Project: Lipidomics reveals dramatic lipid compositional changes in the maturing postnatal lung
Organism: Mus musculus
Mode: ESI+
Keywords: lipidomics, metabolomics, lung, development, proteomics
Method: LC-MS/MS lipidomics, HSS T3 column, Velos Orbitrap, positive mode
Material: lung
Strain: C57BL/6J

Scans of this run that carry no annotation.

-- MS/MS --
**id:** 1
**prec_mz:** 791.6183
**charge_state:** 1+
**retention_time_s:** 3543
Product m/z | Int.
184.036 | 100
185.008 | 38
186.006 | 23
186.986 | 3
406.324 | 3
407.356 | 4
611.660 | 5

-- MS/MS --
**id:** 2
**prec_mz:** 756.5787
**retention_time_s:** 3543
Product m/z | Int.
184.060 | 4
363.268 | 12
364.249 | 32
365.217 | 37
366.220 | 12
391.282 | 6
392.289 | 53
393.257 | 72
394.263 | 37
573.461 | 5
615.539 | 100
697.484 | 36
738.578 | 24

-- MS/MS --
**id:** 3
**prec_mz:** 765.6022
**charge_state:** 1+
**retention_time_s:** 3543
Product m/z | Int.
124.999 | 4
184.072 | 100
185.075 | 34
186.076 | 26
187.080 | 3
262.251 | 5

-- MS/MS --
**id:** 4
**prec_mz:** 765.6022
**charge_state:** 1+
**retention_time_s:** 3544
Product m/z | Int.
184.041 | 100
185.047 | 35
186.036 | 29
186.963 | 4
262.200 | 9
263.210 | 6
584.680 | 4
585.659 | 15
603.676 | 5
624.611 | 6

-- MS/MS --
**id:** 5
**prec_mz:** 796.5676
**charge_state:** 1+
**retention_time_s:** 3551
Product m/z | Int.
184.072 | 100
369.334 | 12
655.562 | 21

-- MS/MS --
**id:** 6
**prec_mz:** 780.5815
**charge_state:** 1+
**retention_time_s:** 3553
Product m/z | Int.
183.962 | 3
363.258 | 3
364.228 | 34
387.266 | 8
388.254 | 27
389.224 | 16
390.236 | 51
391.248 | 21
392.249 | 43
393.275 | 45
394.254 | 20
414.196 | 5
416.130 | 4
417.293 | 19
418.241 | 14
420.269 | 5
421.278 | 7
422.277 | 4
444.246 | 4
639.550 | 100
721.412 | 5
762.536 | 31

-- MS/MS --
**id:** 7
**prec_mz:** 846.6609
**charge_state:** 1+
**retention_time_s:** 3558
Product m/z | Int.
183.948 | 42
506.395 | 8
578.281 | 6
661.546 | 100
662.231 | 4
663.567 | 4
705.656 | 88
786.658 | 3
787.517 | 10
788.622 | 63
803.567 | 12
828.689 | 8

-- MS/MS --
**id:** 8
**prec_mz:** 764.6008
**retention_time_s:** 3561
Product m/z | Int.
184.072 | 100
185.075 | 24
186.076 | 11

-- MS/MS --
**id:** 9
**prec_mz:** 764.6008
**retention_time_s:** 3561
Product m/z | Int.
184.029 | 100
185.024 | 30
186.015 | 14
623.596 | 5

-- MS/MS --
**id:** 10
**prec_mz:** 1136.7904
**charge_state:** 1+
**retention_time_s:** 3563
Product m/z | Int.
632.589 | 17
650.611 | 100
651.633 | 3
812.667 | 18
974.660 | 30
1118.722 | 4

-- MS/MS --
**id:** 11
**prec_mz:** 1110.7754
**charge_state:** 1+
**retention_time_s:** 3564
Product m/z | Int.
606.702 | 19
624.600 | 100
625.359 | 5
786.600 | 15
948.616 | 32
1092.781 | 3

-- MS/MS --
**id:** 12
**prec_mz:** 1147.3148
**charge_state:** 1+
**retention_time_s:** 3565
Product m/z | Int.
266.957 | 4
280.990 | 11
282.051 | 5
283.283 | 4
326.934 | 4
340.967 | 6
341.975 | 5
343.018 | 6
355.048 | 40
356.183 | 22
357.137 | 14
371.136 | 11
372.236 | 4
373.108 | 6
416.071 | 3
429.159 | 53
430.129 | 15
431.162 | 21
445.193 | 3
503.163 | 5
505.166 | 9
578.100 | 3
651.311 | 5
652.203 | 6
754.538 | 5
779.733 | 4
844.103 | 3
875.505 | 4
1005.826 | 4
1097.099 | 7
1111.357 | 5
1112.377 | 33
1113.298 | 100
1130.785 | 4

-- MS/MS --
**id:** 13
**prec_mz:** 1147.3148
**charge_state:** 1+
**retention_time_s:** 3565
Product m/z | Int.
250.973 | 4
267.153 | 5
268.083 | 6
281.087 | 20
282.198 | 5
325.024 | 5
327.030 | 8
341.068 | 13
342.059 | 6
355.109 | 35
356.096 | 21
371.000 | 11
372.216 | 5
414.933 | 5
429.096 | 57
430.213 | 26
445.108 | 6
446.104 | 11
503.168 | 12
504.212 | 17
524.390 | 3
537.417 | 7
579.792 | 3
652.184 | 4
741.149 | 5
874.199 | 8
890.072 | 4
970.142 | 3
1005.696 | 8
1095.496 | 6
1096.507 | 7
1109.994 | 5
1110.762 | 4
1111.718 | 28
1112.319 | 100
1130.013 | 7

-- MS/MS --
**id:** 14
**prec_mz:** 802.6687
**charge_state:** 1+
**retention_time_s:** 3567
Product m/z | Int.
120.965 | 12
124.999 | 3
164.007 | 13
184.072 | 100
185.076 | 9
198.087 | 8
279.267 | 4
519.280 | 5
622.609 | 5
661.546 | 8
759.524 | 8

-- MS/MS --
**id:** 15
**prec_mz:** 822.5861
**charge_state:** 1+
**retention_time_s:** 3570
Product m/z | Int.
95.085 | 4
124.999 | 3
184.072 | 100
395.349 | 11
681.576 | 21

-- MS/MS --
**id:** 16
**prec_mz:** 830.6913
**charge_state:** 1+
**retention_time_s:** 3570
Product m/z | Int.
183.984 | 25
418.240 | 4
444.399 | 3
470.442 | 7
631.721 | 4
666.807 | 13
667.646 | 43
668.659 | 100
689.614 | 3
771.577 | 15
812.766 | 24

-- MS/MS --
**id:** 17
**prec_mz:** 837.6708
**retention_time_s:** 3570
Product m/z | Int.
184.044 | 75
652.635 | 17
654.670 | 19
777.642 | 13
778.541 | 100
779.552 | 5
819.731 | 14

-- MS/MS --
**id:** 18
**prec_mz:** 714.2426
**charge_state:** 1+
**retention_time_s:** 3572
Product m/z | Int.
207.054 | 7
237.007 | 100
311.049 | 12
355.054 | 5
371.041 | 13
385.059 | 5
445.042 | 7
459.124 | 6
607.188 | 4

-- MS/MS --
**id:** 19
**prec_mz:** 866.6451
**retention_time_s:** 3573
Product m/z | Int.
183.983 | 100
184.981 | 22
186.077 | 8
262.002 | 4
681.588 | 39
784.597 | 9
807.580 | 4
866.639 | 4

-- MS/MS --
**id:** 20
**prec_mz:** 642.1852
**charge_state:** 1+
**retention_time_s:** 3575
Product m/z | Int.
149.044 | 30
167.055 | 12
209.008 | 10
209.046 | 17
211.025 | 21
212.025 | 10
221.083 | 21
223.062 | 100
224.062 | 35
225.041 | 77
226.042 | 26
227.020 | 41
228.020 | 11
267.069 | 9
267.209 | 9
269.013 | 19
270.011 | 10
281.049 | 20
282.051 | 10
283.028 | 58
284.028 | 30
285.007 | 28
285.044 | 21
285.219 | 18
286.007 | 15
286.045 | 10
299.059 | 30
300.059 | 23
328.033 | 9
341.048 | 15
342.023 | 13
344.974 | 20
345.976 | 14
359.025 | 20
360.028 | 17
419.994 | 9

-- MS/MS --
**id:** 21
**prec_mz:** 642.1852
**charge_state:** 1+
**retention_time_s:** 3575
Product m/z | Int.
192.984 | 23
194.000 | 12
206.956 | 56
207.964 | 28
221.039 | 19
222.082 | 6
252.918 | 31
253.946 | 28
266.969 | 100
267.928 | 69
281.017 | 36
281.972 | 41
285.176 | 18
313.240 | 22
326.928 | 33
327.982 | 42
341.038 | 96
341.999 | 76
355.058 | 25
355.995 | 22
359.145 | 6
369.125 | 7
400.955 | 36
402.008 | 47
415.118 | 34
416.069 | 63
429.063 | 11
430.055 | 20
474.983 | 12
476.078 | 30
489.148 | 8
490.120 | 29
549.944 | 17
564.063 | 8
624.581 | 25
625.545 | 26

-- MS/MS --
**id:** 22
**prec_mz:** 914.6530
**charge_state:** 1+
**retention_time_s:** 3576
Product m/z | Int.
183.995 | 100
341.127 | 3
343.105 | 3
354.165 | 18
550.369 | 8
585.455 | 51
586.422 | 7
599.569 | 38
604.348 | 21
617.780 | 4
630.408 | 6
648.194 | 3
720.599 | 15
729.618 | 16
731.609 | 14
773.698 | 5
789.701 | 5
795.641 | 3
835.640 | 4
836.896 | 5
840.505 | 5
853.519 | 5
854.619 | 35
855.568 | 18
856.491 | 7
865.694 | 27
878.949 | 3
895.931 | 4
896.757 | 27

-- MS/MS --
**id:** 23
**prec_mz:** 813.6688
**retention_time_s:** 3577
Product m/z | Int.
184.012 | 100
184.976 | 13
795.673 | 15

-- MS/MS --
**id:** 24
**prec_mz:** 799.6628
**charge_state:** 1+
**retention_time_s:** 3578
Product m/z | Int.
183.972 | 100
184.962 | 10
659.603 | 20
741.475 | 4
757.594 | 10
782.634 | 19

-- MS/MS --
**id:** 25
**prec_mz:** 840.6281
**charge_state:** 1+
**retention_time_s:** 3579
Product m/z | Int.
184.031 | 100
185.008 | 18
185.978 | 6
655.553 | 83
781.581 | 9
822.536 | 4

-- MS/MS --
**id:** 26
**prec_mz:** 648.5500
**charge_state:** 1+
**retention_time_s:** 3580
Product m/z | Int.
269.165 | 5
287.201 | 15
300.286 | 4
327.225 | 88
327.862 | 4
361.268 | 12
613.571 | 17
630.817 | 25
631.562 | 100

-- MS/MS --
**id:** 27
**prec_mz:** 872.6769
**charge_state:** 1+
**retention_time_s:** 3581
Product m/z | Int.
184.076 | 12
687.632 | 50
731.582 | 100
812.594 | 4
813.536 | 7
814.650 | 10
829.534 | 7
854.759 | 3

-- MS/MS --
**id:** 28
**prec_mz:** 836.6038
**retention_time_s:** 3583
Product m/z | Int.
146.981 | 36
184.072 | 100
631.561 | 16
653.539 | 44
777.525 | 19
836.604 | 12

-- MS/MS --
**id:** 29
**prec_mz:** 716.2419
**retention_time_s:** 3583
Product m/z | Int.
184.072 | 46
237.077 | 100
238.078 | 28
239.074 | 29
313.092 | 4
339.286 | 15
353.302 | 9

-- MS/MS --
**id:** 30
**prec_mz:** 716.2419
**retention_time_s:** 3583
Product m/z | Int.
184.020 | 22
207.046 | 7
208.096 | 3
236.975 | 100
238.010 | 40
239.021 | 42
311.147 | 13
312.072 | 3
313.098 | 11
339.213 | 25
353.368 | 12
355.043 | 8
357.099 | 5
364.255 | 38
371.149 | 6
372.052 | 6
373.131 | 9
376.226 | 3
378.237 | 80
387.203 | 6
392.272 | 7
406.348 | 4
447.106 | 6
459.142 | 6
461.043 | 5
535.202 | 5
575.547 | 29
609.299 | 7
698.564 | 23

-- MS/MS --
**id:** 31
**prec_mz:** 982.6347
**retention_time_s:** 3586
Product m/z | Int.
264.844 | 4
280.972 | 6
285.065 | 11
342.793 | 4
369.869 | 5
375.255 | 5
445.253 | 4
446.114 | 4
460.339 | 3
531.261 | 4
547.233 | 7
552.689 | 4
576.291 | 8
644.113 | 6
672.450 | 7
691.472 | 5
698.641 | 7
703.461 | 3
783.548 | 6
788.539 | 100
789.363 | 9
798.637 | 8
799.617 | 8
800.812 | 6
804.448 | 4
836.638 | 3
879.155 | 5
884.702 | 5
895.829 | 6
911.742 | 8
913.067 | 4
922.668 | 7
939.704 | 3
963.882 | 6
964.982 | 14
970.676 | 8

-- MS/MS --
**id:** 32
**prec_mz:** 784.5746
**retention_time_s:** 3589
Product m/z | Int.
124.999 | 4
146.981 | 36
184.072 | 100
264.267 | 5
265.270 | 5
579.530 | 14
601.511 | 11

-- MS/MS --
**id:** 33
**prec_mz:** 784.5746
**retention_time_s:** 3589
Product m/z | Int.
183.979 | 19
309.250 | 4
601.532 | 15
602.598 | 4
603.589 | 17
604.601 | 15
621.607 | 7
622.598 | 7
642.603 | 3
643.583 | 23
724.765 | 15
725.499 | 100
726.226 | 4

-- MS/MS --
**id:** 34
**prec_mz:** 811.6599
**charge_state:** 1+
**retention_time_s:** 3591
Product m/z | Int.
183.966 | 100
184.775 | 3
628.511 | 3
670.567 | 11
751.545 | 5
752.496 | 12
793.645 | 18

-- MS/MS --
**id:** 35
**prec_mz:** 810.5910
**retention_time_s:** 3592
Product m/z | Int.
183.999 | 23
627.519 | 16
629.586 | 7
630.679 | 7
647.653 | 4
648.684 | 4
669.572 | 63
750.634 | 6
751.477 | 100
752.188 | 4

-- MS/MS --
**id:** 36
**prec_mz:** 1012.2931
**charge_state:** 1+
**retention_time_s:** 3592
Product m/z | Int.
264.915 | 5
266.885 | 3
281.074 | 28
341.018 | 17
355.088 | 40
371.118 | 13
429.028 | 56
445.110 | 15
503.071 | 100
519.153 | 5
651.023 | 6
725.032 | 6
814.483 | 3
962.618 | 35
963.280 | 67
976.711 | 7
977.364 | 23
994.971 | 4

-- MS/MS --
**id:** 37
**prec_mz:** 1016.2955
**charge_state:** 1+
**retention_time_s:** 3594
Product m/z | Int.
252.895 | 3
265.035 | 7
281.048 | 8
282.119 | 6
283.017 | 12
284.081 | 4
325.015 | 5
342.235 | 7
355.112 | 19
356.085 | 6
357.167 | 9
372.163 | 7
384.301 | 4
429.004 | 28
430.126 | 12
431.112 | 13
432.144 | 24
433.066 | 9
446.138 | 6
447.176 | 6
503.228 | 14
504.182 | 15
505.174 | 41
506.156 | 16
507.126 | 15
522.041 | 7
623.633 | 4
624.577 | 15
688.302 | 4
725.881 | 8
740.542 | 4
758.089 | 7
759.856 | 7
965.781 | 18
967.127 | 100
981.229 | 36

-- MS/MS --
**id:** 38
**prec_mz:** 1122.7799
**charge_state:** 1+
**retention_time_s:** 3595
Product m/z | Int.
600.727 | 4
618.563 | 45
636.641 | 6
780.677 | 7
942.766 | 19
960.625 | 10
1104.754 | 100
1105.683 | 4

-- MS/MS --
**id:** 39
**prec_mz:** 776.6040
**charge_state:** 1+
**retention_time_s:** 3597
Product m/z | Int.
184.024 | 100
184.999 | 9
186.058 | 5
237.134 | 4
385.273 | 15
387.317 | 4
390.353 | 4
392.291 | 59
496.406 | 5
497.357 | 7
498.373 | 5
635.607 | 8
652.614 | 13
653.647 | 4
733.643 | 7
758.630 | 12

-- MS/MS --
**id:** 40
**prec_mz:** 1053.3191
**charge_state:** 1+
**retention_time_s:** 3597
Product m/z | Int.
418.091 | 43
425.219 | 32
427.237 | 25
432.170 | 36
443.288 | 20
490.446 | 15
494.414 | 23
526.352 | 26
561.352 | 71
658.538 | 40
679.521 | 22
712.422 | 33
728.690 | 19
738.801 | 22
745.442 | 35
759.668 | 55
762.644 | 17
768.767 | 44
771.613 | 16
772.742 | 41
783.689 | 16
793.623 | 27
814.999 | 56
836.618 | 44
837.676 | 17
877.799 | 35
901.610 | 21
906.866 | 14
953.547 | 19
955.274 | 27
993.574 | 52
994.784 | 100
997.569 | 19
1012.202 | 24
1022.728 | 27
1035.790 | 25
